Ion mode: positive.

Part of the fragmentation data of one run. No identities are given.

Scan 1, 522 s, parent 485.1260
S [> 33 %]: 485.125 | M [8–33 %]: 163.155, 203.150, 219.181, 227.963, 230.096, 250.992, 257.047, 260.874, 299.119, 307.247, 385.199, 416.810, 443.337

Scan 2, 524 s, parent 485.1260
S [> 33 %]: 485.123 | W [≤ 8 %]: 72.051, 92.068, 97.108, 103.958, 111.081, 133.109, 147.119, 153.057, 163.118, 173.113, 199.176, 238.160, 383.302

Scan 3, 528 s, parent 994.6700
S [> 33 %]: 199.187, 227.183, 310.210, 328.192, 328.223, 342.214, 423.296, 441.294 | M [8–33 %]: 86.099, 201.133, 395.275, 441.319, 554.384, 685.470

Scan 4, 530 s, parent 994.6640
S [> 33 %]: 86.100, 199.186, 201.129, 227.183, 310.206, 328.196, 328.222, 423.291, 441.291 | M [8–33 %]: 229.125, 282.212, 296.210, 311.214, 554.389

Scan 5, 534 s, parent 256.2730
S [> 33 %]: 88.079, 102.096 | M [8–33 %]: 69.075, 71.066, 74.062, 79.059, 83.088, 85.104, 88.106, 97.106, 115.055, 116.112, 130.127, 256.271

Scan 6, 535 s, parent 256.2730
S [> 33 %]: 256.271 | M [8–33 %]: 85.056, 95.085, 102.094, 130.127 | W [≤ 8 %]: 105.075, 111.085, 119.092, 131.090, 142.124, 145.053, 158.163, 198.904, 200.922

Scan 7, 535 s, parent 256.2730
S [> 33 %]: 88.080, 102.095, 256.271 | M [8–33 %]: 74.063, 81.075, 116.111, 144.144 | W [≤ 8 %]: 57.036, 69.069, 83.053, 85.070, 91.058, 95.090, 121.100

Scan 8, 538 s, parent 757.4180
S [> 33 %]: 437.260, 525.322, 526.319, 757.418 | M [8–33 %]: 167.036, 167.078, 325.127, 557.234, 669.367 | W [≤ 8 %]: 139.077, 183.176, 472.186, 527.336, 603.299

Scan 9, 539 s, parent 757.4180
S [> 33 %]: 525.321, 757.418 | M [8–33 %]: 97.030, 167.076, 255.098, 273.117, 437.259, 437.332, 526.324, 579.340, 669.360, 670.366 | W [≤ 8 %]: 181.106, 208.046

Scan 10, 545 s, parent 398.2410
S [> 33 %]: 149.029 | M [8–33 %]: 121.033, 240.109 | W [≤ 8 %]: 150.031, 224.081, 241.123, 250.092, 252.071, 253.080, 266.086, 268.112

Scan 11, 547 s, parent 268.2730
S [> 33 %]: 86.100, 268.274 | M [8–33 %]: 140.114 | W [≤ 8 %]: 84.091, 98.063, 107.062, 110.098, 111.066, 112.077, 142.127, 156.144, 158.107, 183.167, 239.104

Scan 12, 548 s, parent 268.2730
S [> 33 %]: 86.101, 268.272 | M [8–33 %]: 142.126 | W [≤ 8 %]: 69.074, 71.090, 84.082, 87.107, 112.075, 140.111, 146.072, 156.144, 216.952, 242.118

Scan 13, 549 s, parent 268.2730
S [> 33 %]: 86.101, 268.273 | W [≤ 8 %]: 67.053, 69.076, 81.070, 95.089, 112.081, 140.114, 142.129, 156.143

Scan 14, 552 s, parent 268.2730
S [> 33 %]: 86.101, 268.272 | W [≤ 8 %]: 84.086, 87.104, 115.943, 140.115, 142.130, 156.138, 156.144, 156.155, 170.157, 184.179

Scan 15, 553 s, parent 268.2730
S [> 33 %]: 268.272 | M [8–33 %]: 142.123 | W [≤ 8 %]: 91.060, 141.121, 144.089, 155.087, 156.141, 170.160, 194.114, 197.088, 224.930, 226.090, 254.291, 261.840

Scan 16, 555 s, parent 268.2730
S [> 33 %]: 86.101, 268.270 | M [8–33 %]: 81.075, 117.121, 158.112, 161.146, 200.045 | W [≤ 8 %]: 67.059, 71.089, 85.072, 93.076, 112.083, 126.097, 143.137

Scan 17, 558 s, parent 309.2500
S [> 33 %]: 135.049, 161.099, 165.132, 209.883 | M [8–33 %]: 77.042, 81.074, 91.059, 93.077, 95.090, 109.070, 146.070, 183.125, 210.880, 227.892

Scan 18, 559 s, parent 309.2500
S [> 33 %]: 105.067, 135.049, 161.101, 209.880, 227.890 | M [8–33 %]: 81.073, 91.059, 93.074, 95.091, 133.107, 165.132, 166.133, 191.092, 264.147

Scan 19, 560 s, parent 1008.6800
S [> 33 %]: 86.100, 199.186, 227.183, 324.226, 328.192, 342.236, 441.287, 455.320 | M [8–33 %]: 201.132, 229.127, 245.191, 342.212, 437.314, 568.410

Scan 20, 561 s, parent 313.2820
S [> 33 %]: 191.006, 207.035, 248.997, 265.030 | M [8–33 %]: 73.038, 73.049, 95.093, 192.009, 207.195, 249.992, 250.989, 252.958, 266.028, 281.060

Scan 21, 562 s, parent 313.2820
S [> 33 %]: 191.006, 207.039, 248.998, 265.026 | M [8–33 %]: 70.066, 73.052, 205.025, 209.024, 215.086, 250.980, 250.995, 266.025, 267.007, 283.049

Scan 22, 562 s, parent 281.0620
S [> 33 %]: 69.074, 77.042, 79.056, 81.074, 83.089, 91.058, 93.074, 95.089, 97.069, 97.105, 100.079, 107.090, 121.105 | M [8–33 %]: 248.994

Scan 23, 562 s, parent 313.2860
S [> 33 %]: 191.007, 207.040, 248.997, 265.028, 281.065 | M [8–33 %]: 73.048, 111.125, 192.981, 249.994, 250.997, 251.967, 253.948, 266.028, 267.011

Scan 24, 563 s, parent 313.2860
S [> 33 %]: 191.007, 205.026, 207.039, 248.997, 249.987, 265.028 | M [8–33 %]: 95.093, 106.090, 192.989, 203.003, 209.019, 252.960, 267.025, 281.063

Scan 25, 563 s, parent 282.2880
S [> 33 %]: 69.074, 77.043, 79.057, 81.074, 83.090, 91.058, 93.073, 95.089, 97.105, 107.089, 121.105 | M [8–33 %]: 67.058, 109.107, 111.085

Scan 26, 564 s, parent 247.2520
S [> 33 %]: 124.092, 191.009 | M [8–33 %]: 77.045, 79.055, 91.056, 93.074, 107.065, 122.107, 168.933, 178.971, 192.002, 207.041, 208.097, 236.158

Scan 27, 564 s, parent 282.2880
S [> 33 %]: 69.074, 79.057, 81.073, 83.089, 91.058, 93.074, 95.089, 97.069, 97.106, 100.080, 107.090 | M [8–33 %]: 67.058, 77.042, 121.107

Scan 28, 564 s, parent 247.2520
S [> 33 %]: 124.091, 191.009 | M [8–33 %]: 79.058, 79.108, 81.075, 93.072, 107.090, 119.003, 125.094, 164.986, 190.996, 192.987, 207.041 | W [≤ 8 %]: 148.090

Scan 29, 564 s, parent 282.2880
S [> 33 %]: 69.074, 79.058, 81.074, 83.090, 91.058, 93.074, 95.090, 97.069, 97.106, 107.090, 121.105 | M [8–33 %]: 77.043, 100.080, 109.104

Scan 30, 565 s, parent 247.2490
S [> 33 %]: 95.092, 124.092, 191.011 | M [8–33 %]: 79.059, 83.064, 91.058, 93.068, 93.074, 93.080, 107.066, 148.089, 175.982, 194.003, 203.074
